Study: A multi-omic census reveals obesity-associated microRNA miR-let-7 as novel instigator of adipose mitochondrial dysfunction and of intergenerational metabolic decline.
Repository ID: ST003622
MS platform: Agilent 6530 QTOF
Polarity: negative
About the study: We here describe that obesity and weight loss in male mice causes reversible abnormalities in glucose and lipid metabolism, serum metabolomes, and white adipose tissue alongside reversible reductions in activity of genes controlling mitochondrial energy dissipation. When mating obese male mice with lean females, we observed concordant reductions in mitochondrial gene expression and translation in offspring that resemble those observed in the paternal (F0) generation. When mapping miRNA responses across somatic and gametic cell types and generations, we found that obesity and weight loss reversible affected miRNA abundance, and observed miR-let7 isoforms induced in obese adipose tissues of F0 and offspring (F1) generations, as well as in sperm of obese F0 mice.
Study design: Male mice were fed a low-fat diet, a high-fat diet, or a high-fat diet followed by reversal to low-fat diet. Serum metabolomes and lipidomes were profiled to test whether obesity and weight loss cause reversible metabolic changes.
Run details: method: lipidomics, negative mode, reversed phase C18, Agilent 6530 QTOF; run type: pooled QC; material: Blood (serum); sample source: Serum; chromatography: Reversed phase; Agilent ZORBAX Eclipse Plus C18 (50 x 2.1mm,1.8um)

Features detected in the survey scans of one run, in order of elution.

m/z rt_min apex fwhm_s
287.9951 0.15 6.5e2 4
449.1626 0.15 6.4e2 5
680.9770 0.15 5.1e2 6
806.9895 0.15 4.9e2 2
347.1476 0.16 7.9e2 3
160.0594 0.16 6.0e2 5
236.9726 0.16 6.0e2 7
656.8878 0.16 5.6e2 6
389.9967 0.16 5.1e2 4
469.2771 0.16 4.8e2 10
936.9756 0.16 4.2e2 5
423.1418 0.17 1.4e3 11
155.0282 0.17 9.6e2 4
157.1218 0.17 8.4e2 9
195.9979 0.17 7.9e2 3
382.0158 0.17 7.2e2 4
266.1541 0.17 5.4e2 3
425.2552 0.17 5.3e2 4
516.9719 0.17 4.7e2 6
482.1554 0.18 1.4e3 8
157.0839 0.18 8.9e2 6
417.3149 0.18 8.8e2 3
438.9650 0.18 7.3e2 5
249.9743 0.18 7.0e2 10
402.1323 0.18 4.9e2 7
244.9778 0.18 4.5e2 5
820.9709 0.18 4.0e2 2
530.9979 0.19 5.8e2 6
128.0028 0.19 5.5e2 5
294.1782 0.19 5.3e2 5
560.9963 0.19 5.2e2 5
319.2293 0.19 4.6e2 3
636.9689 0.19 4.2e2 7
478.9882 0.19 9.5e2 12
255.0163 0.19 9.1e2 5
297.0854 0.19 8.3e2 5
182.9984 0.19 7.6e2 4
194.0817 0.19 6.2e2 7
269.0857 0.19 6.1e2 3
116.9285 0.19 6.1e2 3
189.0879 0.19 5.6e2 5
526.9867 0.19 4.5e2 4
227.2013 0.20 1.3e3 14
520.9686 0.20 7.4e2 3
778.9871 0.20 6.3e2 8
581.0019 0.20 6.2e2 6
643.2248 0.20 4.4e2 6
833.0002 0.20 3.9e2 9
430.1539 0.21 1.4e3 6
403.1199 0.21 1.2e3 6
195.9928 0.21 1.0e3 4
255.0106 0.21 8.9e2 9
235.1335 0.21 7.6e2 11
447.2026 0.21 6.2e2 3
129.9787 0.21 5.7e2 5
242.9761 0.21 5.0e2 2
383.0009 0.21 4.7e2 4
204.9714 0.21 4.7e2 7
422.9982 0.21 4.5e2 7
335.0346 0.22 1.1e3 6
435.1904 0.22 6.2e2 4
114.9903 0.22 5.3e2 6
186.0392 0.22 5.0e2 6
480.9768 0.22 4.6e2 4
195.0854 0.23 1.3e3 5
826.9904 0.23 6.4e2 7
457.9976 0.23 4.9e2 4
490.2876 0.23 4.4e2 3
984.9682 0.23 4.3e2 6
314.9821 0.24 1.0e3 9
277.1843 0.24 9.1e2 5
160.0606 0.24 8.4e2 4
342.1147 0.24 5.5e2 7
718.9684 0.24 4.5e2 6
403.2978 0.24 4.0e2 4
170.9415 0.24 7.2e2 7
171.1326 0.24 6.6e2 5
137.0344 0.24 6.2e2 4
470.0284 0.24 5.4e2 3
860.9859 0.24 4.7e2 6
622.0021 0.24 4.1e2 4
292.0303 0.25 1.0e3 4
161.0475 0.25 7.2e2 3
424.1526 0.25 5.2e2 3
604.9986 0.25 5.1e2 3
211.1310 0.25 4.4e2 3
657.0181 0.25 4.2e2 5
431.1753 0.26 1.3e3 4
253.0296 0.26 9.8e2 3
696.9829 0.26 6.0e2 10
493.0177 0.26 6.0e2 4
115.0391 0.27 7.5e2 4
295.0627 0.27 7.1e2 3
269.0877 0.27 7.1e2 3
297.0895 0.27 6.9e2 2
390.2935 0.27 6.8e2 4
602.9798 0.27 5.4e2 2
669.0153 0.27 4.6e2 5
449.0015 0.28 8.9e2 4
187.0964 0.28 6.8e2 4
546.0192 0.28 5.7e2 4
902.9765 0.28 5.6e2 6
966.9800 0.28 4.9e2 4
1472.7335 0.30 6.9e2 3
1040.0311 0.31 6.4e2 3
982.9938 0.31 6.3e2 6
113.1018 0.40 4.1e2 1
1037.2198 0.40 3.9e2 1
1040.0293 0.40 4.0e2 3
249.9609 0.43 4.7e2 3
1036.4512 0.45 5.0e2 2
1040.0431 0.46 6.9e2 7
1472.7366 0.46 5.8e2 6
793.8657 0.46 4.8e2 5
1036.3405 0.50 5.8e2 3
113.1002 0.54 4.7e2 3
1038.0062 0.54 4.5e2 3
1040.0483 0.56 4.8e2 4
1036.2529 0.58 7.1e2 2
1472.7265 0.58 4.6e2 5
1040.0300 0.63 6.2e2 2
1336.7564 0.63 4.4e2 4
958.9731 0.65 1.2e3 27
982.9906 0.66 7.5e2 21
154.9740 0.67 4.2e2 3
1040.0510 0.69 5.3e2 4
113.0715 0.72 1.0e3 3
197.9641 0.75 1.3e3 6
400.1451 0.75 9.1e2 4
627.0156 0.75 9.0e2 1
401.1284 0.75 7.4e2 2
415.3054 0.75 6.8e2 4
397.2268 0.75 6.8e2 2
551.0321 0.75 4.9e2 2
464.0130 0.75 4.6e2 2
227.2013 0.76 9.2e2 2
621.0014 0.76 6.4e2 2
478.9851 0.76 4.2e2 3
397.1103 0.76 9.2e2 1
129.9760 0.76 4.4e2 1
446.2022 0.77 1.4e3 1
134.8656 0.77 9.8e2 5
256.2350 0.77 7.7e2 4
96.9697 0.77 6.9e2 2
539.0011 0.77 6.8e2 2
388.0245 0.77 3.9e2 2
233.0261 0.77 1.3e3 5
218.9312 0.77 1.1e3 2
453.2844 0.77 1.1e3 3
563.3304 0.77 1.0e3 3
607.3593 0.77 1.0e3 2
197.0524 0.77 9.3e2 2
651.3833 0.77 7.9e2 1
865.5093 0.77 4.7e2 1
234.9759 0.77 1.2e3 7
456.9958 0.77 1.1e3 4
121.0303 0.77 9.9e2 6
219.0052 0.77 9.6e2 5
314.9800 0.77 7.7e2 5
249.9781 0.77 5.4e2 2
915.5364 0.77 4.5e2 3
871.5154 0.78 1.2e3 3
489.2749 0.78 1.1e3 6
224.0238 0.78 1.0e3 7
258.1795 0.78 3.9e2 3
501.2983 0.78 1.4e3 3
249.1508 0.78 1.4e3 3
294.1854 0.78 1.0e3 2
447.2339 0.78 9.1e2 3
698.3159 0.78 8.8e2 3
423.1532 0.78 6.9e2 4
940.5875 0.78 5.0e2 3
485.2034 0.78 3.9e2 1
620.2995 0.79 1.2e3 5
311.1680 0.79 8.2e2 3
195.1410 0.79 7.5e2 3
217.1644 0.79 7.3e2 2
195.9930 0.79 6.1e2 3
497.3033 0.79 5.9e2 1
202.0296 0.79 5.8e2 2
703.0014 0.79 5.0e2 2
276.9917 0.79 1.3e3 6
225.0071 0.79 1.3e3 2
294.1825 0.79 1.2e3 5
421.1609 0.79 1.1e3 2
353.2129 0.79 9.6e2 2
391.2848 0.79 5.9e2 3
810.5146 0.79 4.8e2 2
565.3169 0.79 4.7e2 2
269.2116 0.79 1.1e3 5
279.2324 0.79 9.6e2 7
490.2811 0.79 4.7e2 3
524.2624 0.79 4.4e2 2
272.2304 0.80 9.3e2 4
283.0337 0.80 7.6e2 1
386.2337 0.80 5.6e2 3
240.9778 0.80 5.2e2 3
622.3141 0.80 5.0e2 2
512.2618 0.80 4.9e2 2
627.3581 0.80 4.5e2 2
282.2525 0.80 4.5e2 3
242.9690 0.80 4.3e2 3
525.2397 0.80 4.2e2 2
250.0125 0.80 4.0e2 3
113.9901 0.80 1.4e3 5
375.1818 0.80 1.4e3 3
686.3188 0.80 1.1e3 4
421.2349 0.80 7.9e2 3
455.2962 0.80 6.5e2 2
483.2806 0.80 5.7e2 2
620.9966 0.80 5.7e2 4
821.4792 0.80 5.4e2 4
661.4005 0.80 5.0e2 1
450.2263 0.80 4.8e2 3
96.9663 0.80 4.8e2 2
651.3727 0.80 4.7e2 2
500.1702 0.80 4.6e2 2
269.0898 0.81 1.2e3 5
233.0298 0.81 1.2e3 1
300.0129 0.81 6.3e2 4
377.2207 0.81 5.8e2 1
622.3005 0.81 5.1e2 4
561.3162 0.81 4.3e2 3
291.0107 0.81 8.8e2 4
341.1163 0.81 7.9e2 2
491.2637 0.81 5.7e2 3
243.1920 0.81 5.5e2 4
417.3166 0.81 5.1e2 1
374.9952 0.81 1.2e3 6
499.3242 0.81 6.9e2 3
621.3040 0.81 6.8e2 4
183.1373 0.81 6.3e2 3
61.0188 0.81 4.8e2 4
672.3906 0.81 4.6e2 2
393.1480 0.81 4.2e2 1
132.8674 0.82 1.2e3 5
777.4610 0.82 1.0e3 4
335.2191 0.82 1.0e3 4
119.1545 0.82 8.9e2 2
197.0495 0.82 8.5e2 3
538.9965 0.82 7.8e2 25
256.2374 0.82 6.8e2 3
301.0080 0.82 6.0e2 2
411.2681 0.82 5.4e2 1
378.1580 0.82 5.2e2 2
699.3165 0.82 5.2e2 3
421.1561 0.82 1.2e3 2
733.4341 0.82 9.9e2 4
405.1890 0.82 9.9e2 2
456.9929 0.82 8.1e2 2
475.2182 0.82 6.7e2 4
255.0136 0.82 6.1e2 3
302.2300 0.82 5.0e2 1
687.3223 0.82 4.6e2 2
218.9332 0.83 1.4e3 4
326.1831 0.83 1.2e3 4
335.0321 0.83 9.0e2 2
150.9986 0.83 8.3e2 5
315.2508 0.83 5.7e2 1
423.2656 0.83 5.7e2 3
155.0020 0.83 7.1e2 2
544.3480 0.84 6.3e2 2
1246.1813 0.85 1.1e3 2
1214.1795 0.85 1.0e3 3
984.4096 0.85 8.0e2 5
1052.9469 0.85 8.0e2 2
807.9896 0.85 1.4e3 5
545.0144 0.85 1.1e3 15
689.1765 0.85 1.1e3 3
353.2038 0.86 9.9e2 2
1042.0298 0.86 7.5e2 3
627.0157 0.86 6.8e2 10
218.9294 0.86 8.3e2 3
1015.9791 0.86 7.4e2 4
988.5102 0.86 7.3e2 6
1186.1493 0.86 1.3e3 5
1258.2017 0.86 9.4e2 2
689.4119 0.87 9.5e2 8
698.4092 0.87 9.4e2 9
1081.9814 0.87 7.9e2 5
1051.9455 0.87 1.4e3 5
1092.1332 0.87 1.3e3 4
1064.0237 0.87 9.5e2 5
469.0283 0.89 1.4e3 13
335.1484 0.89 1.1e3 6
183.1394 0.89 7.0e2 6
634.3358 0.92 1.3e3 10
276.9911 0.96 1.3e3 17
335.0337 0.96 1.1e3 39
608.3593 0.96 1.1e3 14
374.9983 0.96 1.1e3 22
271.2286 0.96 1.1e3 16
340.1225 0.96 9.6e2 20
221.0202 0.96 8.9e2 19
568.3279 1.00 1.4e3 11
224.0250 1.00 1.3e3 53
400.1460 1.00 1.3e3 35
294.1805 1.00 1.0e3 20
181.0068 1.00 1.0e3 38
185.1552 1.00 9.8e2 10
900.3406 1.00 6.2e2 10
564.3302 1.04 1.3e3 8
237.1490 1.04 1.3e3 8
589.3611 1.04 9.8e2 13
818.3405 1.04 9.5e2 10
689.4312 1.04 9.1e2 10
135.0304 1.04 7.5e2 21
335.2191 1.04 7.0e2 33
128.0329 1.04 6.3e2 19
382.0096 1.04 4.8e2 37
1261.6776 1.04 4.8e2 10
621.3630 1.04 4.0e2 10
760.3331 1.06 1.4e3 10
221.1539 1.06 1.4e3 10
279.2292 1.06 1.3e3 20
1179.6735 1.06 1.2e3 10
718.4094 1.06 1.1e3 8
101.0013 1.06 1.0e3 31
573.3363 1.06 9.5e2 17
197.0532 1.06 9.1e2 17
1019.6071 1.06 7.5e2 8
1203.6796 1.06 7.1e2 8
212.1001 1.06 5.2e2 28
625.1679 1.06 5.2e2 10
176.0570 1.06 4.8e2 17
561.3050 1.06 4.5e2 27
222.1498 1.06 4.4e2 13
616.3346 1.06 3.9e2 8
485.2895 1.10 1.0e3 19
766.3535 1.10 9.7e2 13
306.0254 1.10 9.4e2 43
227.2014 1.10 7.0e2 19
567.3397 1.10 6.5e2 15
609.3510 1.10 5.3e2 17
231.9768 1.10 4.4e2 20
105.0194 1.10 3.9e2 20
309.1752 1.13 1.4e3 60
113.9890 1.13 1.3e3 87
674.3915 1.13 1.3e3 15
155.0013 1.13 1.2e3 67
283.0321 1.13 1.1e3 19
352.2135 1.13 1.0e3 42
675.4111 1.13 9.8e2 9
730.4121 1.13 9.7e2 15
559.2959 1.13 8.9e2 13
341.1179 1.13 8.6e2 22
415.3044 1.13 8.4e2 21
314.9793 1.13 6.6e2 34
157.1224 1.13 6.0e2 33
179.0138 1.13 4.4e2 10
482.1563 1.13 4.2e2 27
431.2933 1.13 3.9e2 22
601.3749 1.17 1.1e3 9
300.0078 1.17 8.1e2 24
612.3188 1.17 7.9e2 15
186.0393 1.17 5.5e2 22
253.1446 1.17 4.7e2 9
465.3036 1.17 4.4e2 24
540.3315 1.21 1.4e3 15
236.9716 1.21 1.2e3 24
794.3397 1.21 1.1e3 11
240.9769 1.21 9.5e2 24
435.2463 1.21 9.1e2 18
687.3862 1.21 6.8e2 21
1100.6955 1.21 6.7e2 11
600.3585 1.21 6.2e2 19
753.1885 1.21 5.2e2 11
668.3439 1.25 1.4e3 9
587.3543 1.25 1.1e3 12
441.2630 1.25 8.6e2 14
138.0197 1.25 8.1e2 52
1157.6965 1.25 7.9e2 11
390.2850 1.25 6.5e2 19
688.4005 1.25 5.0e2 27
640.3643 1.25 4.4e2 17
160.0604 1.25 4.2e2 14
256.2358 1.28 1.1e3 67
302.9978 1.28 1.0e3 23
717.4215 1.28 9.1e2 15
377.2287 1.28 7.5e2 21
391.2186 1.28 6.6e2 12
134.0449 1.28 5.8e2 40
129.0554 1.28 5.0e2 24
220.9275 1.28 4.5e2 23
225.0607 1.31 8.5e2 14
340.1267 1.31 6.1e2 34
820.3502 1.36 1.3e3 13
367.2325 1.36 1.2e3 21
673.3963 1.36 8.4e2 12
507.3262 1.36 6.1e2 15
337.2315 1.41 6.7e2 23
171.1373 1.41 5.8e2 29
520.9083 1.41 5.4e2 30
417.3195 1.41 5.0e2 25
400.1501 1.46 1.1e3 18
630.3755 1.46 9.7e2 15
629.3613 1.46 9.6e2 38
464.0177 1.46 4.9e2 31
536.2661 1.51 7.5e2 12
373.0115 1.51 7.3e2 23
